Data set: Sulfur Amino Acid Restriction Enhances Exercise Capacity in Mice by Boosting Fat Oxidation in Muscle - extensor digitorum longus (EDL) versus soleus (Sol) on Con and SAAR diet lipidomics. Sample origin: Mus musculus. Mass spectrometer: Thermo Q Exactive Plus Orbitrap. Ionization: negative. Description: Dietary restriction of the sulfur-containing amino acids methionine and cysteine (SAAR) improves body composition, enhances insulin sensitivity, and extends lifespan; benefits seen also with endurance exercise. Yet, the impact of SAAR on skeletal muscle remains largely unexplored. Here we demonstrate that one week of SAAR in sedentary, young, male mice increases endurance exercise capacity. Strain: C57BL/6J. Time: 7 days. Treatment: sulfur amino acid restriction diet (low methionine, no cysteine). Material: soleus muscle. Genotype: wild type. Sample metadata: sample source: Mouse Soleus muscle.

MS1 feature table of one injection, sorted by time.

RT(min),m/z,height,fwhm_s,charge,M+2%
14.34,607.604,2.5e5,11,1,-
14.34,721.643,1.5e5,26,-,-
14.36,776.621,1.6e5,15,-,-
14.38,838.575,6.0e5,10,1,-
14.38,587.385,4.0e5,7,1,-
14.38,820.333,3.3e5,12,-,-
14.38,714.342,1.3e5,8,-,-
14.40,744.556,1.2e6,11,1,-
14.40,804.578,1.0e6,12,1,-
14.40,802.595,9.8e5,11,1,-
14.40,819.341,8.1e5,7,-,-
14.40,791.628,6.8e5,11,-,-
14.40,365.342,5.2e5,14,1,-
14.40,793.629,1.7e5,8,-,-
14.40,707.656,1.6e5,18,-,-
14.40,691.627,1.3e5,15,-,-
14.40,635.561,1.3e5,8,-,-
14.43,821.564,7.8e5,11,1,22
14.43,635.600,5.1e5,10,1,-
14.43,563.468,3.3e5,8,1,-
14.43,786.280,3.0e5,7,-,-
14.43,639.483,2.1e5,8,-,-
14.43,794.330,1.6e5,7,-,-
14.45,826.592,9.6e5,15,1,-
14.45,786.611,8.8e5,10,1,-
14.45,550.390,6.6e5,8,1,-
14.45,680.317,3.5e5,10,1,-
14.45,904.607,3.4e5,11,1,-
14.45,719.653,3.3e5,19,1,-
14.45,749.668,2.2e5,14,-,-
14.45,932.597,1.9e5,21,-,-
14.45,302.987,1.6e5,12,-,-
14.45,816.338,1.6e5,8,-,-
14.45,876.550,1.5e5,7,-,-
14.47,856.608,2.6e5,14,1,-
14.47,441.251,2.0e5,8,-,-
14.47,675.628,1.9e5,15,-,-
14.47,882.613,1.6e5,10,-,-
14.50,381.229,4.8e5,10,-,-
14.50,273.135,3.9e5,12,-,-
14.50,858.525,3.9e5,8,1,-
14.50,213.149,1.7e5,35,-,-
14.52,745.847,8.1e5,11,1,-
14.52,745.884,4.5e5,11,-,-
14.52,479.447,3.1e5,11,-,-
14.52,691.663,2.9e5,14,-,-
14.52,841.645,2.6e5,10,-,-
14.52,728.354,2.4e5,6,-,-
14.52,439.379,2.3e5,8,-,-
14.52,591.463,1.8e5,14,-,-
14.52,309.280,1.5e5,7,-,-
14.54,803.630,8.7e5,11,1,-
14.54,449.254,5.6e5,12,1,-
14.54,473.283,5.5e5,14,1,-
14.54,253.217,4.6e5,12,-,-
14.54,615.441,4.6e5,7,1,-
14.54,503.265,4.0e5,10,1,-
14.54,241.217,4.0e5,10,-,-
14.54,809.512,3.9e5,8,1,-
14.54,481.426,3.2e5,7,-,-
14.54,395.244,2.4e5,14,-,-
14.54,638.287,2.2e5,10,-,-
14.54,692.666,2.1e5,15,-,-
14.54,271.228,2.0e5,8,-,-
14.54,223.028,1.9e5,8,-,-
14.54,755.472,1.8e5,12,-,-
14.54,321.210,1.7e5,6,-,-
14.54,411.411,1.7e5,6,-,-
14.54,515.388,1.5e5,8,-,-
14.54,493.462,1.5e5,18,-,-
14.54,353.215,1.3e5,7,-,-
14.57,914.532,1.2e6,8,1,-
14.57,728.523,1.2e6,10,1,-
14.57,717.718,9.1e5,10,-,-
14.57,220.147,7.9e5,12,1,-
14.57,942.566,7.9e5,8,1,-
14.57,629.458,7.1e5,17,1,-
14.57,309.174,5.8e5,8,-,-
14.57,926.609,5.0e5,8,-,-
14.57,227.201,4.3e5,11,-,-
14.57,780.333,4.0e5,10,1,-
14.57,717.677,3.7e5,17,-,-
14.57,918.625,3.4e5,11,-,-
14.57,282.252,3.3e5,30,-,-
14.57,886.509,3.2e5,7,-,-
14.57,603.440,3.1e5,10,-,-
14.57,279.164,2.9e5,8,-,-
14.57,598.274,2.8e5,10,-,-
14.57,658.295,2.7e5,10,-,-
14.57,285.271,2.7e5,8,-,-
14.57,578.268,2.6e5,10,-,-
14.57,453.395,2.4e5,24,-,-
14.57,627.443,2.3e5,6,-,-
14.57,611.410,2.3e5,7,-,-
14.57,734.511,2.3e5,7,-,-
14.57,250.054,2.1e5,6,-,-
14.57,975.494,1.9e5,10,-,-
14.57,671.584,1.8e5,10,-,-
14.57,779.595,1.7e5,7,-,-
14.57,337.311,1.6e5,12,-,-
14.57,553.404,1.3e5,12,-,-
14.57,423.385,1.3e5,6,-,-
14.59,605.587,5.2e5,8,-,-
14.59,862.595,5.0e5,10,1,-
14.59,804.516,4.8e5,6,-,-
14.59,906.630,3.8e5,6,-,-
14.59,353.200,2.3e5,10,-,-
14.59,693.553,2.2e5,8,-,-
14.59,817.308,1.9e5,17,-,-
14.59,337.205,1.5e5,6,-,-
14.59,676.985,1.4e5,33,-,-
14.61,572.481,1.1e6,7,1,25
14.61,806.594,7.4e5,14,1,-
14.61,599.501,6.8e5,7,1,-
14.61,423.027,6.1e5,11,-,-
14.61,411.384,3.9e5,10,-,-
14.61,547.474,2.4e5,7,-,-
14.61,495.478,1.6e5,6,-,-
14.61,677.985,1.6e5,21,-,-
14.61,249.150,1.6e5,8,-,-
14.61,245.103,1.5e5,8,-,-
14.61,277.144,1.4e5,15,-,-
14.61,697.173,1.4e5,18,-,-
14.64,802.538,1.1e6,10,1,16
14.64,704.299,8.4e5,12,1,-
14.64,896.583,3.0e5,15,-,-
14.64,679.981,1.4e5,42,-,-
14.64,227.092,1.3e5,10,-,-
14.66,536.504,5.6e5,11,1,-
14.66,894.468,5.3e5,12,-,-
14.68,776.580,6.8e5,11,1,-
14.68,582.511,1.5e5,6,-,-
14.70,815.337,6.7e5,40,1,-
14.70,721.671,4.0e5,14,1,-
14.70,561.326,3.5e5,11,1,-
14.70,292.025,2.1e5,14,-,-
14.70,686.513,2.0e5,10,-,-
14.70,693.640,1.3e5,11,-,-
14.73,550.390,6.8e5,10,1,-
14.73,891.777,6.4e5,10,-,-
14.73,561.453,4.2e5,10,-,-
14.73,449.436,4.1e5,12,1,-
14.73,773.215,3.3e5,10,-,-
14.73,529.389,1.3e5,11,-,-
14.75,486.055,5.2e5,7,-,-
14.75,895.580,3.5e5,7,-,-
14.75,488.052,3.3e5,8,-,-
14.75,747.687,2.2e5,21,-,-
14.75,735.687,2.1e5,22,-,-
14.75,749.184,1.7e5,11,-,-
14.75,650.618,1.6e5,11,-,-
14.77,778.596,7.1e5,12,1,22
14.77,381.229,4.0e5,10,-,-
14.77,273.135,3.6e5,10,-,-
14.77,649.615,2.3e5,11,-,-
14.77,441.250,2.2e5,11,-,-
14.77,725.640,1.7e5,12,-,-
14.77,836.418,1.5e5,11,1,-
14.77,869.430,1.5e5,7,-,-
14.80,369.301,6.1e5,10,1,-
14.80,621.474,5.2e5,10,1,-
14.80,976.618,3.4e5,18,1,-
14.80,927.613,2.6e5,8,-,-
14.80,854.592,2.6e5,10,-,-
14.80,689.646,2.5e5,28,1,-
14.82,858.565,7.8e5,8,-,-
14.82,950.609,4.6e5,8,1,-
14.82,770.569,3.6e5,15,1,-
14.82,867.660,1.8e5,8,-,-
14.82,872.580,1.5e5,14,1,-
14.82,563.432,1.5e5,6,-,-
14.82,523.509,1.4e5,47,-,-
14.84,720.355,6.6e5,8,1,-
14.84,802.595,4.6e5,7,1,-
14.84,725.669,4.4e5,50,1,-
14.84,707.656,3.0e5,12,1,-
14.84,797.603,3.0e5,43,-,-
14.84,551.341,2.7e5,12,1,-
14.84,840.554,2.1e5,7,-,-
14.84,671.574,1.8e5,11,-,-
14.84,495.442,1.5e5,8,-,-
14.84,815.602,1.3e5,12,-,-
14.84,760.295,1.3e5,8,-,-
14.87,804.612,9.4e5,17,1,16
14.87,813.596,6.6e5,43,-,-
14.87,647.489,2.8e5,8,-,-
14.87,597.473,2.6e5,15,-,-
14.87,627.304,2.0e5,6,-,-
14.87,799.690,1.9e5,11,-,-
14.87,509.493,1.9e5,12,-,-
14.87,705.676,1.9e5,11,-,-
14.87,742.667,1.7e5,7,-,-
14.87,749.667,1.6e5,6,-,-
14.87,760.286,1.3e5,10,-,-
14.89,975.715,3.5e5,15,1,-
14.89,890.639,3.1e5,14,-,-
14.89,965.421,2.1e5,11,-,-
14.89,493.462,1.7e5,12,-,-
14.89,562.520,1.6e5,8,-,-
14.89,962.418,1.3e5,11,-,-
